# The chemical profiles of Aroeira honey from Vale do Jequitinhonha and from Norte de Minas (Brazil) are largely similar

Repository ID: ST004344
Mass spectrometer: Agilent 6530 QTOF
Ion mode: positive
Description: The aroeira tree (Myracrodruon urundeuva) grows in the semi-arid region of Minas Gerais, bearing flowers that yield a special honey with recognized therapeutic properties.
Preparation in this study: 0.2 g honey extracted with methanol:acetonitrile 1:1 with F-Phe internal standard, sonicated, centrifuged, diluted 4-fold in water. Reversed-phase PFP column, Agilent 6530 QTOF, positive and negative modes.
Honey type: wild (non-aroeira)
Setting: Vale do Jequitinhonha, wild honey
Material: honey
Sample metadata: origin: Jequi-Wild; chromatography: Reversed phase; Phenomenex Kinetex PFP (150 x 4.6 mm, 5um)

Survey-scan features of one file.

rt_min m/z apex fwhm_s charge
1.63 142.950 1.1e3 6 -
1.64 241.944 2.2e3 63 -
1.64 393.297 2.0e3 26 -
1.64 168.953 9.9e2 3 -
1.64 244.942 1.9e3 57 -
1.65 309.123 1.3e3 2 -
1.65 127.042 1.2e3 5 -
1.65 132.102 1.0e3 13 -
1.66 193.928 1.8e3 7 -
1.66 353.305 1.0e3 8 -
1.67 149.059 1.5e3 6 -
1.67 150.113 1.4e3 30 -
1.67 311.141 1.2e3 10 -
1.67 142.905 1.2e3 3 -
1.67 441.801 1.1e3 14 -
1.68 133.064 9.6e2 7 -
1.71 126.968 1.1e3 2 -
1.71 124.937 9.5e2 8 -
1.74 120.907 9.8e2 10 -
1.75 122.054 1.4e3 39 -
1.75 188.880 9.5e2 15 -
1.75 122.096 2.9e3 4 -
1.75 109.943 2.3e3 4 -
1.75 331.319 1.1e3 4 -
1.75 125.926 9.5e2 4 -
1.76 198.931 1.2e3 6 -
1.76 113.060 1.0e3 5 -
1.76 353.301 1.0e3 11 -
1.78 124.040 1.1e3 5 -
1.79 109.101 1.2e3 11 -
1.79 234.909 1.2e3 16 -
1.79 163.039 9.9e2 3 -
1.80 250.085 9.4e2 7 -
1.80 127.038 1.2e3 20 -
1.83 127.073 1.2e3 21 -
1.83 311.137 9.6e2 4 -
1.84 193.930 1.8e3 25 -
1.86 175.920 1.4e3 47 -
1.86 250.089 1.3e3 3 -
1.88 106.973 1.3e3 6 -
1.88 104.107 1.1e3 4 -
1.89 141.958 1.4e3 11 -
1.90 250.086 1.1e3 6 -
1.91 105.033 1.3e3 6 -
1.91 223.062 9.5e2 9 -
1.91 127.038 1.2e3 6 -
1.92 279.159 2.0e3 24 -
1.92 414.270 1.9e3 57 -
1.92 125.927 1.4e3 8 -
1.92 179.070 1.2e3 12 -
1.92 129.055 9.6e2 3 -
1.93 122.097 2.6e3 3 -
1.93 109.943 1.7e3 4 -
1.93 109.102 1.1e3 8 -
1.94 107.071 1.2e3 5 -
1.94 142.950 1.1e3 13 -
1.94 255.269 1.1e3 7 -
1.94 218.931 9.6e2 3 -
1.97 160.112 9.5e2 13 -
1.98 315.158 1.1e3 17 -
1.98 207.032 9.9e2 16 -
1.99 353.303 1.2e3 13 -
2.00 338.342 1.2e3 16 -
2.01 124.965 1.2e3 12 -
2.02 240.942 2.5e3 51 -
2.02 198.930 1.5e3 16 -
2.02 441.803 1.4e3 15 1
2.02 114.065 1.4e3 17 -
2.02 129.053 1.1e3 5 -
2.02 392.289 1.1e3 10 -
2.03 112.956 1.3e3 17 -
2.06 154.976 1.2e3 24 -
2.07 124.961 1.0e3 6 -
2.07 309.124 1.1e3 8 -
2.07 218.933 1.0e3 6 -
2.08 166.959 3.6e3 6 -
2.08 161.980 2.5e3 5 -
2.08 143.055 1.3e3 4 -
2.08 220.883 1.1e3 5 -
2.08 178.881 1.1e3 5 -
2.08 114.968 9.9e2 4 -
2.09 111.010 2.8e3 3 -
2.09 146.959 2.7e3 3 -
2.09 116.931 1.9e3 6 -
2.09 112.972 1.9e3 3 -
2.09 192.935 1.3e3 4 -
2.09 134.941 1.3e3 8 -
2.09 104.942 1.1e3 5 -
2.09 116.995 1.1e3 6 -
2.09 250.914 9.7e2 5 -
2.10 112.007 3.3e3 3 -
2.10 198.940 3.3e3 2 -
2.10 180.901 3.0e3 3 -
2.10 214.917 3.0e3 3 -
2.10 168.895 3.0e3 3 -
2.10 172.935 2.7e3 3 -
2.10 101.977 2.4e3 3 -
2.10 154.907 2.1e3 5 -
2.10 204.889 2.1e3 5 -
2.10 100.956 2.1e3 10 -
2.10 184.960 1.6e3 2 -
2.10 174.873 1.6e3 5 -
2.10 120.907 1.1e3 7 -
2.10 171.873 1.0e3 3 -
2.10 234.932 1.0e3 4 -
2.11 181.904 3.4e3 3 -
2.11 179.903 2.2e3 2 -
2.11 393.297 1.8e3 24 1
2.11 143.970 1.7e3 6 -
2.11 216.865 1.7e3 4 -
2.11 166.896 1.6e3 4 -
2.11 110.976 1.3e3 7 -
2.12 167.892 2.0e3 3 -
2.13 122.096 2.6e3 4 -
2.13 109.944 1.7e3 3 -
2.13 234.873 1.6e3 7 -
2.13 234.147 1.4e3 7 -
2.13 297.239 1.4e3 16 -
2.13 168.951 1.0e3 11 -
2.13 132.004 1.0e3 20 -
2.13 126.967 9.4e2 8 -
2.13 218.931 1.4e3 6 -
2.14 118.087 2.0e3 6 -
2.14 141.003 1.6e3 28 -
2.14 109.102 1.1e3 4 -
2.15 445.796 1.3e3 49 -
2.15 413.213 1.3e3 6 -
2.15 371.315 9.7e2 4 -
2.16 203.053 1.7e3 7 -
2.17 234.150 2.3e3 4 -
2.18 216.122 1.4e3 7 -
2.18 152.980 1.8e3 6 -
2.18 154.976 1.2e3 4 -
2.18 142.949 9.4e2 7 -
2.19 251.161 2.4e3 6 -
2.19 141.958 1.2e3 5 -
2.19 110.071 1.2e3 8 -
2.20 274.140 2.1e3 3 -
2.20 315.158 1.4e3 8 -
2.20 233.141 1.0e3 6 -
2.20 297.240 9.8e2 4 -
2.22 293.182 2.0e3 4 -
2.22 565.346 9.4e2 5 -
2.23 409.272 2.6e3 7 -
2.23 196.877 1.7e3 3 -
2.23 431.242 1.3e3 6 -
2.23 326.815 1.2e3 4 -
2.23 579.365 9.6e2 6 -
2.23 266.842 3.7e3 3 -
2.23 426.823 2.5e3 2 -
2.23 258.900 2.4e3 3 -
2.23 320.868 1.4e3 3 -
2.23 360.832 1.3e3 2 -
2.23 338.843 1.2e3 3 -
2.23 347.123 1.2e3 4 -
2.23 494.811 1.1e3 3 -
2.23 385.078 1.0e3 4 -
2.23 410.847 9.8e2 3 -
2.24 442.795 3.9e3 3 -
2.24 526.757 3.7e3 3 -
2.24 208.884 3.3e3 3 -
2.24 190.912 3.2e3 3 -
2.24 510.786 2.5e3 2 -
2.24 358.835 2.5e3 3 -
2.24 542.731 1.9e3 3 -
2.24 516.729 1.8e3 3 -
2.24 534.701 1.7e3 3 -
2.24 518.728 1.2e3 3 -
2.24 434.767 1.1e3 3 -
2.24 450.741 1.1e3 3 -
2.24 364.782 9.6e2 3 -
2.25 458.769 3.3e3 2 -
2.25 457.272 2.0e3 8 -
2.25 448.739 1.9e3 2 -
2.25 460.768 1.6e3 2 -
2.25 532.703 1.4e3 2 -
2.25 610.720 1.1e3 2 -
2.26 214.850 1.2e3 6 -
2.28 430.244 3.1e3 7 -
2.28 309.164 2.2e3 4 -
2.28 174.896 1.1e3 4 -
2.28 207.975 1.1e3 5 -
2.29 260.052 3.1e3 2 -
2.29 290.064 2.8e3 3 -
2.29 454.027 1.8e3 3 -
2.29 416.065 1.4e3 5 -
2.29 333.070 1.4e3 3 -
2.29 369.278 1.2e3 6 -
2.29 270.098 3.0e3 4 -
2.29 426.092 2.6e3 3 -
2.29 362.085 2.5e3 3 -
2.29 140.071 2.2e3 4 -
2.29 438.054 2.1e3 3 -
2.29 356.086 1.8e3 3 -
2.29 104.009 1.6e3 6 -
2.29 143.032 1.1e3 4 -
2.29 320.071 1.0e3 3 -
2.29 110.010 9.8e2 7 -
2.29 198.077 9.7e2 3 -
2.30 478.062 1.8e3 4 -
2.30 158.083 1.6e3 3 -
2.30 432.036 1.0e3 3 -
2.30 350.082 1.0e3 5 -
2.30 439.189 9.6e2 4 -
2.31 349.161 3.9e3 4 -
2.31 140.957 2.1e3 6 -
2.31 131.929 1.5e3 6 -
2.31 413.213 1.5e3 5 -
2.31 228.088 1.4e3 7 -
2.31 307.195 1.4e3 5 -
2.31 122.967 1.3e3 7 -
2.31 240.089 1.1e3 6 -
2.32 116.976 3.9e3 6 -
2.32 256.129 3.0e3 8 -
2.32 189.159 1.8e3 5 -
2.32 321.153 1.8e3 4 -
2.32 359.152 1.3e3 4 -
2.32 375.128 1.3e3 4 -
2.32 391.287 1.1e3 5 -
2.32 354.139 1.0e3 5 -
2.33 118.920 3.6e3 5 -
2.33 138.964 2.1e3 4 -
2.33 386.163 1.6e3 3 -
2.33 104.070 1.2e3 6 -
2.34 120.954 1.9e3 5 -
2.34 190.100 1.8e3 4 -
2.34 376.169 1.7e3 4 -
2.34 112.955 1.2e3 6 -
2.34 166.959 1.1e3 4 -
2.34 134.893 1.0e3 5 -
2.34 215.101 1.0e3 4 -
2.34 500.200 1.8e3 8 -
2.34 340.147 1.3e3 5 -
2.34 289.139 1.2e3 3 -
2.35 376.101 3.7e3 6 -
2.35 351.213 3.4e3 5 -
2.35 251.035 3.2e3 3 -
2.35 360.127 2.8e3 4 -
2.35 184.098 1.6e3 4 -
2.35 272.116 1.4e3 8 -
2.35 421.182 1.2e3 5 -
2.35 152.904 1.1e3 6 -
2.36 390.187 3.2e3 3 -
2.36 121.051 2.8e3 7 -
2.36 334.092 2.7e3 6 -
2.36 351.073 2.4e3 2 -
2.36 349.196 2.2e3 5 -
2.36 303.154 1.6e3 3 -
2.36 113.963 1.5e3 7 -
2.36 331.112 1.3e3 3 -
2.36 214.110 1.2e3 4 -
2.36 408.148 1.1e3 5 -
2.36 311.139 1.1e3 5 -
2.36 388.120 1.1e3 4 -
2.36 283.001 1.0e3 2 -
2.37 436.144 3.3e3 4 -
2.37 169.008 3.3e3 4 -
2.37 280.996 3.2e3 3 -
2.37 265.140 3.1e3 3 -
2.37 249.046 2.5e3 3 -
2.37 247.130 2.4e3 4 -
2.37 118.086 2.3e3 5 -
2.37 213.088 2.3e3 4 -
2.37 301.016 2.2e3 4 -
2.37 405.098 2.2e3 3 -
2.37 462.168 2.1e3 9 -
2.37 524.140 2.1e3 3 -
2.37 225.036 1.8e3 3 -
2.37 450.160 1.7e3 6 -
2.37 258.098 1.7e3 11 -
2.37 150.112 1.4e3 3 -
2.37 404.097 1.3e3 5 -
2.37 478.132 1.2e3 3 -
2.37 111.053 1.2e3 5 -
2.38 316.994 3.8e3 4 -
2.38 190.106 3.6e3 3 -
2.38 220.116 3.2e3 6 -
2.38 272.964 3.1e3 4 -
2.38 398.167 2.3e3 7 -
2.38 192.054 2.0e3 3 -
2.38 264.145 2.0e3 5 -
2.38 394.171 1.9e3 7 -
2.38 189.016 1.6e3 4 -
2.38 382.154 1.4e3 3 -
2.38 242.103 1.4e3 5 -
2.38 229.119 1.3e3 5 -
2.38 161.065 9.8e2 4 -
2.39 218.102 3.4e3 4 -
2.39 508.162 2.9e3 3 -
2.39 412.181 2.8e3 5 -
2.39 302.139 2.6e3 5 -
2.39 405.049 2.6e3 4 -
2.39 314.133 2.3e3 5 -
2.39 189.135 2.3e3 3 -
2.39 413.266 2.1e3 7 -
2.39 453.032 1.9e3 2 -
2.39 330.119 1.6e3 4 -
2.39 126.969 1.5e3 3 -
2.39 426.160 1.4e3 4 -
2.39 508.215 1.4e3 3 -
2.39 474.181 1.4e3 11 -
2.39 142.086 1.3e3 5 -
2.39 202.107 1.2e3 4 -
2.39 100.932 1.2e3 6 -
2.39 356.154 9.8e2 4 -
2.39 513.027 9.5e2 2 -
2.40 161.028 3.6e3 4 -
2.40 202.071 3.5e3 7 -
2.40 126.948 3.0e3 3 -
2.40 405.053 3.0e3 3 -
2.40 410.165 2.4e3 4 -
2.40 216.121 2.1e3 3 -
2.40 277.050 2.0e3 3 -
2.40 432.168 1.9e3 7 -
2.40 259.040 1.9e3 3 -
2.40 307.013 1.8e3 3 -
2.40 140.987 1.7e3 6 -
2.40 378.142 1.6e3 4 -
2.40 510.179 1.3e3 3 -
2.40 291.155 1.2e3 11 -
2.40 160.060 1.0e3 11 -
2.40 440.176 3.6e3 5 1
2.40 216.979 3.4e3 8 -
2.40 293.086 3.3e3 2 -
2.40 304.103 3.2e3 5 -
2.40 219.048 3.0e3 4 -
2.40 499.226 2.5e3 6 -
2.40 147.077 2.2e3 3 -
2.40 316.103 2.1e3 4 -
2.40 449.002 1.9e3 5 -
2.40 183.049 1.8e3 4 -
2.40 368.155 1.6e3 6 -
2.40 643.267 1.4e3 2 -
2.40 444.168 1.4e3 6 -
2.40 433.020 1.3e3 3 -
2.41 263.071 3.5e3 2 -
2.41 261.030 2.7e3 7 -
2.41 487.185 2.4e3 8 -
2.41 222.098 2.1e3 3 -
2.41 168.066 2.0e3 14 -
2.41 567.103 1.9e3 3 -
2.41 126.023 1.9e3 3 -
2.41 108.046 1.4e3 4 -
2.42 321.049 3.9e3 3 -
2.42 695.207 3.7e3 2 -
2.42 622.170 3.5e3 2 -
2.42 435.134 3.4e3 2 -
2.42 292.104 3.0e3 3 -
2.42 532.140 2.9e3 2 -
2.42 197.091 2.8e3 3 -
2.42 729.161 2.3e3 2 -
2.42 857.260 2.2e3 3 -
2.42 412.146 2.2e3 4 -
2.42 214.072 2.0e3 5 -
2.42 195.076 2.0e3 3 -
2.42 703.202 1.9e3 5 -
2.42 112.041 1.8e3 6 -
2.42 116.036 1.7e3 5 -
2.42 152.071 1.6e3 7 -
2.42 280.057 1.4e3 5 -
2.42 549.093 1.3e3 3 -
2.42 871.255 1.1e3 2 -
2.43 132.066 3.7e3 9 -
2.43 776.236 3.3e3 3 -
2.43 215.104 2.8e3 3 -
2.43 170.082 2.7e3 5 -
2.43 152.030 2.3e3 4 -
2.43 385.145 2.2e3 7 -
2.43 143.057 2.2e3 6 -
2.43 144.103 2.1e3 6 -
2.43 122.061 2.0e3 7 -
2.43 351.189 1.9e3 5 -
2.43 154.050 1.9e3 4 -
2.43 110.013 1.8e3 7 -
2.43 118.051 1.8e3 5 -
2.43 166.052 1.7e3 3 -
2.43 142.050 1.5e3 9 -
2.43 476.164 1.5e3 3 -
2.44 192.046 2.3e3 5 -
2.44 264.076 1.9e3 4 -
2.44 140.024 1.4e3 7 -
2.44 349.031 1.3e3 2 -
2.44 973.323 1.1e3 5 -
2.44 776.733 1.1e3 2 -
2.45 439.156 3.3e3 5 -
2.45 487.178 3.2e3 6 -
2.45 430.156 3.0e3 5 -
2.45 649.221 2.7e3 7 -
2.45 124.991 2.1e3 9 -
2.45 1019.308 9.9e2 3 -
2.45 213.084 2.3e3 6 -
2.45 129.065 2.0e3 4 -
2.45 648.233 1.8e3 10 -
2.46 114.056 3.2e3 21 -
2.46 345.059 2.0e3 4 -
2.46 101.007 1.9e3 5 -
2.46 434.618 1.4e3 4 -
2.46 811.271 1.3e3 6 -
2.46 516.153 1.2e3 5 -
2.46 344.145 1.1e3 6 -
